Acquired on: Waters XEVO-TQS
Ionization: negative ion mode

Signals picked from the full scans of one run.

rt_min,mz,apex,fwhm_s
2.04,232.041,1.9e6,14
2.04,223.268,1.7e6,29
2.04,158.592,1.5e6,10
2.04,253.940,1.4e6,16
2.04,212.575,1.4e6,14
2.04,187.857,1.3e6,16
2.07,230.440,1.2e7,112
2.07,133.233,1.1e7,14
2.07,236.780,1.0e7,53
2.07,236.716,9.9e6,63
2.07,235.243,9.6e6,39
2.07,231.209,9.1e6,20
2.07,236.523,8.9e6,67
2.07,236.972,8.7e6,51
2.07,237.100,8.5e6,47
2.07,330.521,7.1e6,18
2.07,233.322,6.9e6,16
2.07,332.186,6.7e6,12
2.07,332.698,6.4e6,47
2.07,333.018,5.8e6,31
2.07,330.585,5.7e6,39
2.07,332.378,5.3e6,41
2.07,331.097,5.2e6,12
2.07,332.250,5.0e6,41
2.07,332.890,4.8e6,51
2.07,330.905,4.6e6,20
2.07,237.228,4.1e6,16
2.07,331.161,3.6e6,14
2.07,328.216,3.3e6,12
2.07,156.159,2.8e6,12
2.07,58.305,2.8e6,10
2.07,328.280,2.7e6,20
2.07,328.664,2.7e6,47
2.07,225.894,2.7e6,24
2.07,335.195,2.6e6,33
2.07,157.504,2.3e6,8
2.07,336.796,2.1e6,37
2.07,156.223,2.0e6,20
2.07,328.408,2.0e6,39
2.07,157.952,2.0e6,14
